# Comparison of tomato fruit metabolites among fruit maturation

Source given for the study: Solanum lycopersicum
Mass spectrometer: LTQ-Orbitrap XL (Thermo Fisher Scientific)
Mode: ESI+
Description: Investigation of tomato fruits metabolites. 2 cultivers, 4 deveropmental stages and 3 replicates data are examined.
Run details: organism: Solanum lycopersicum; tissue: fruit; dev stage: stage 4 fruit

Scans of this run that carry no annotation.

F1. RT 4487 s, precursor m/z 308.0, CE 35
174.9 4
201.9 14
208.1 4
209.0 3
243.9 50
245.0 7
265.8 38
279.9 88
290.0 7
307.9 100

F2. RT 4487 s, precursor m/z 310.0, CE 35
201.9 4
203.8 8
208.1 3
209.0 3
243.9 15
245.9 32
247.0 4
267.9 35
281.9 83
292.1 4
309.9 100

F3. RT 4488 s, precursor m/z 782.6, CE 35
315.1 12
502.4 76
520.3 100
525.3 6
536.3 8
566.4 19
599.2 11
600.5 6
701.3 11
708.2 8
746.7 6
764.0 12
765.7 14
782.8 8

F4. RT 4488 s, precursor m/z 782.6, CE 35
310.0 39
312.0 22
367.1 28
459.1 32
502.5 52
503.5 66
520.4 63
521.3 100
552.2 51
600.4 36
642.4 28
725.2 20
767.2 22
774.4 31

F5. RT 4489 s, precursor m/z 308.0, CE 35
201.8 13
208.0 4
209.0 4
243.9 44
245.0 8
265.8 34
279.9 88
290.1 7
307.9 100

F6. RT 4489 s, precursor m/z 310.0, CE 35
201.9 3
203.9 9
209.1 3
243.9 14
245.1 3
245.9 33
247.1 4
267.8 41
281.9 86
292.0 5
309.9 100

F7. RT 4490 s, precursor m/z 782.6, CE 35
391.3 13
460.5 15
495.6 13
502.2 86
520.3 100
524.9 11
568.6 16
599.3 14
699.1 6
715.4 10
747.3 31
763.2 7
764.6 23
765.5 29

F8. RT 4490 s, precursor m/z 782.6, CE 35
296.3 36
447.0 38
502.5 94
503.4 40
520.3 100
521.3 91
585.7 28
709.4 51
723.6 23
725.1 19
742.6 18
752.2 58
757.0 29
764.3 17

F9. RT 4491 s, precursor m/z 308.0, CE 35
201.9 12
207.8 3
209.0 5
243.9 47
245.0 6
265.9 39
279.9 93
290.0 7
307.9 100

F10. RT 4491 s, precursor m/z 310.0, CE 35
201.9 4
203.9 7
209.0 3
243.9 14
246.0 31
247.1 4
267.9 38
281.9 81
292.1 3
309.9 100

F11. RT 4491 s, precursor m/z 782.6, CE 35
405.8 24
502.1 68
520.2 100
538.2 6
619.4 6
625.0 11
647.3 6
657.3 10
693.9 15
696.5 10
719.0 25
736.4 21
764.3 33
782.7 22

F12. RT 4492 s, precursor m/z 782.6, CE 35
310.0 19
502.2 15
503.4 100
508.7 33
520.9 63
555.3 17
644.0 26
652.7 15
666.9 31
703.3 30
723.6 24
737.4 17
751.8 19
765.4 56

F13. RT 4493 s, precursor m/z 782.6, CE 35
310.0 9
311.8 4
442.9 5
502.2 100
520.3 31
535.2 5
548.0 13
554.1 7
597.3 4
599.8 9
651.1 6
685.8 7
735.9 5
763.6 4

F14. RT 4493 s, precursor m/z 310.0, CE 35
202.0 4
204.0 7
209.1 2
243.9 14
245.0 3
245.9 30
247.1 4
267.8 32
281.9 79
292.1 4
309.9 100

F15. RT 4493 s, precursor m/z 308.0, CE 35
174.8 4
201.9 12
207.9 4
209.0 4
243.9 52
245.0 8
265.8 35
279.9 82
290.2 6
307.9 100

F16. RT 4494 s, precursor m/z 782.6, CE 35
365.3 23
447.1 26
463.4 21
502.2 37
503.4 98
509.2 25
520.1 26
521.4 100
567.2 29
588.4 27
709.0 53
737.3 39
740.6 23
775.9 32

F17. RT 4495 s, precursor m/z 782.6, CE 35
403.0 6
465.0 7
496.2 7
502.2 70
520.3 100
527.0 6
555.6 6
599.3 12
622.3 6
735.6 7
746.7 10
764.1 8
773.8 12
782.6 12

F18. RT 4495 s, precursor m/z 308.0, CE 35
201.8 14
208.0 4
209.0 4
244.0 50
244.9 8
265.8 35
279.9 89
290.1 7
307.9 100

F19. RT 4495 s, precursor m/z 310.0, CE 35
201.9 3
203.8 9
207.9 4
244.0 15
245.2 5
245.9 30
247.1 4
267.8 39
281.9 93
292.1 4
309.9 100

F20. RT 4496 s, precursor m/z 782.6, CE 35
367.1 9
411.3 8
446.0 9
502.7 100
503.4 47
521.3 48
600.6 28
653.8 8
695.2 15
696.5 14
717.5 8
723.2 12
748.0 8
765.4 36

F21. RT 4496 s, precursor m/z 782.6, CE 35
235.1 12
422.1 7
422.9 5
502.3 100
520.4 37
599.6 5
637.3 16
638.5 10
651.9 6
684.8 15
699.4 7
707.8 27
731.3 5
782.9 20

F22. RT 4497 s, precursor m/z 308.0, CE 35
201.9 13
208.0 5
209.0 4
243.9 52
244.9 8
265.8 38
279.9 89
290.0 5
307.9 100

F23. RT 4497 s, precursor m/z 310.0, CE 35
202.0 5
203.9 8
208.1 3
209.0 2
243.9 15
245.9 30
267.8 36
281.9 76
292.0 5
309.9 100

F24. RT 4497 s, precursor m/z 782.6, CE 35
266.2 11
386.6 13
502.2 33
503.2 100
520.2 30
521.3 49
597.4 8
599.3 8
600.0 8
652.7 8
702.3 12
708.7 13
751.2 26
775.1 40

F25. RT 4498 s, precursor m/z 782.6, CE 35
297.2 7
502.4 89
520.2 100
549.5 21
551.3 5
584.8 6
599.8 4
609.4 5
632.5 4
694.5 9
705.1 5
708.1 23
736.6 3
765.1 12

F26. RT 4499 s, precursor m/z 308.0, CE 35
201.8 15
208.0 3
209.0 4
244.0 46
245.0 6
265.9 40
279.9 85
290.1 7
307.9 100

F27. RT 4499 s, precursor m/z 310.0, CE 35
201.9 4
203.9 10
243.9 15
245.3 4
245.9 32
246.9 3
267.8 37
281.9 86
292.1 3
309.9 100

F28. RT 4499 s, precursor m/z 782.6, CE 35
363.2 11
463.0 13
503.3 47
520.4 16
521.4 100
562.4 14
583.6 22
609.7 11
611.3 10
620.9 10
621.9 9
702.2 18
751.4 22
759.1 17

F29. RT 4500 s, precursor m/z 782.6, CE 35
305.0 6
467.2 12
502.2 98
520.2 100
552.4 5
595.8 12
599.4 36
708.3 10
716.8 27
729.3 12
747.7 6
755.7 27
763.8 42
765.4 7

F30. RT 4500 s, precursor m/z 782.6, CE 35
333.9 17
365.3 20
377.1 15
408.8 34
446.0 18
502.3 100
503.5 68
520.8 93
521.6 33
524.7 16
600.4 19
678.1 20
695.0 17
775.4 28

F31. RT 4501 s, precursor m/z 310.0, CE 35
201.9 4
203.9 8
207.9 3
209.0 2
243.9 15
245.1 3
245.9 28
246.9 4
267.8 43
281.9 81
292.1 5
309.9 100

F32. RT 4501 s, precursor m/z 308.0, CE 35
201.9 12
208.0 3
208.9 3
244.0 44
245.0 6
265.8 33
279.9 79
290.1 6
307.9 100

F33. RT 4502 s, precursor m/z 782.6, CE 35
396.2 6
443.3 10
502.3 100
508.5 7
520.2 95
537.1 9
580.4 9
599.6 5
641.1 6
695.2 6
708.2 14
719.1 6
744.5 7
765.3 12

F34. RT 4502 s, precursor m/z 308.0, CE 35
201.9 11
207.9 4
209.0 3
243.9 48
245.0 6
265.8 36
279.9 80
290.0 8
307.9 100

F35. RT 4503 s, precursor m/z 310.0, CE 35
201.9 4
203.9 8
207.9 3
208.9 3
244.0 15
245.9 30
247.1 4
267.9 40
281.9 87
292.0 5
309.9 100

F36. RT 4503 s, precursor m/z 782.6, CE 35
247.1 12
365.2 11
408.8 10
472.2 14
502.3 57
503.1 81
520.2 29
521.3 100
551.3 9
691.6 12
692.4 12
695.3 9
708.5 17
737.6 12

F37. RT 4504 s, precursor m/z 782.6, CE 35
313.9 9
450.2 17
451.3 6
499.6 4
502.3 100
520.4 84
531.7 5
562.0 4
599.3 11
665.9 8
695.5 14
708.1 5
764.5 9
782.8 8

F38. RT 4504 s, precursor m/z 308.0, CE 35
174.9 3
202.0 14
208.0 4
209.0 5
243.9 49
245.0 6
265.9 38
279.9 90
290.0 6
307.9 100

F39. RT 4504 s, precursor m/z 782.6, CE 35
309.2 15
502.4 100
503.3 48
520.1 53
521.2 87
573.3 17
604.2 26
625.4 19
642.4 25
645.4 37
696.5 14
708.9 23
723.2 25
752.0 23

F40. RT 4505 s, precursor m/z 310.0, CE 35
201.9 4
203.8 8
209.0 3
243.9 17
244.9 3
246.0 32
247.0 5
267.9 37
281.9 84
292.1 4
309.9 100

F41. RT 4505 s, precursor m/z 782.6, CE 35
332.5 5
502.3 100
520.3 78
570.4 4
601.2 6
617.2 7
644.1 8
708.4 8

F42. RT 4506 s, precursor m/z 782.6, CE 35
407.8 4
425.3 10
471.2 10
502.2 43
503.3 100
520.6 63
521.4 16
523.3 22
556.0 11
598.9 5
683.3 8
693.4 7
765.9 13
775.3 27

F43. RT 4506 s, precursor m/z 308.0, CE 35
201.9 12
207.9 4
209.1 4
244.0 45
244.9 5
265.9 39
279.9 81
290.1 6
307.9 100

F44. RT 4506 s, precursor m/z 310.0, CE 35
201.8 5
203.9 9
209.0 3
244.0 16
245.2 4
245.9 31
247.0 4
267.8 37
281.9 90
292.1 4
309.9 100

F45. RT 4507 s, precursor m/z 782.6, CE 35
401.5 7
419.3 4
502.4 48
520.4 100
537.2 3
570.4 6
575.5 6
594.1 3

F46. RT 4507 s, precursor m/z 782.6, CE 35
332.2 12
351.5 12
447.3 35
502.2 30
503.4 100
520.4 37
521.3 36
600.2 17
611.0 22
701.4 15
737.4 13
747.7 31
765.0 36
765.9 11

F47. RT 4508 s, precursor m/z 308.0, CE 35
201.9 13
208.0 4
209.1 5
243.9 45
245.0 6
265.8 37
280.0 89
290.2 5
307.9 100

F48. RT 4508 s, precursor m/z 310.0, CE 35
201.8 3
203.9 7
209.0 3
243.9 14
245.1 4
245.9 30
247.0 4
267.9 34
281.9 79
292.1 4
309.9 100

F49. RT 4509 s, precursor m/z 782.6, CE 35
295.0 6
391.2 9
502.2 74
520.1 100
520.8 5
557.2 5
651.4 20
663.9 4
699.6 5
703.5 7
705.2 4
719.3 4
774.0 7

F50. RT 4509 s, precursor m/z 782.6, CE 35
502.2 100
503.2 91
520.1 37
521.1 83
551.5 41
599.3 12
600.2 53
665.5 24
683.3 10
711.4 12
724.0 7
726.7 25
749.0 8
764.9 29

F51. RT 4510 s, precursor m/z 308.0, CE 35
174.9 3
201.9 12
208.1 5
209.0 4
244.0 54
245.0 7
265.9 38
279.9 88
290.1 6
307.9 100

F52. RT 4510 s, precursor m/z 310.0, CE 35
202.0 6
203.8 8
208.0 3
244.0 20
245.2 5
245.9 29
247.0 5
267.8 40
281.9 93
292.3 3
309.9 100

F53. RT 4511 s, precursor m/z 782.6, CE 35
309.3 4
313.1 4
502.3 100
520.3 62
599.6 26
671.5 5
700.4 10

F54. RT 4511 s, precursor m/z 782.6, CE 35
436.9 24
500.3 4
502.4 58
503.5 100
520.5 22
521.2 41
537.3 7
553.8 34
571.2 6
588.3 3
600.3 58
603.3 5

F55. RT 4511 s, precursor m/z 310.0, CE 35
201.9 3
203.8 9
209.0 3
244.0 15
245.8 33
247.0 4
267.8 42
281.9 89
292.1 3
309.9 100

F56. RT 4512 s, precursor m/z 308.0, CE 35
174.9 3
201.9 11
208.0 4
209.0 3
243.9 46
245.1 6
265.9 35
279.9 87
290.1 4
307.9 100

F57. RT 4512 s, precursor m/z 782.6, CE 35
319.5 23
446.1 7
502.3 100
520.0 43
544.6 5
650.5 12
723.7 15

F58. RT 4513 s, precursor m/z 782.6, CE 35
307.2 17
383.2 7
421.1 10
423.5 10
443.4 5
502.4 100
503.4 67
520.3 49
521.3 21
541.1 9
571.2 10
613.1 6
664.6 10
687.4 22

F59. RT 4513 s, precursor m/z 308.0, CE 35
201.8 12
207.9 3
209.0 3
243.9 45
245.1 6
265.9 37
280.0 86
290.1 6
307.9 100

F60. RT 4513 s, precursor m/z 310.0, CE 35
201.9 4
203.8 7
209.0 3
244.0 15
245.2 3
245.9 33
247.0 5
267.8 40
281.8 90
292.0 4
309.9 100
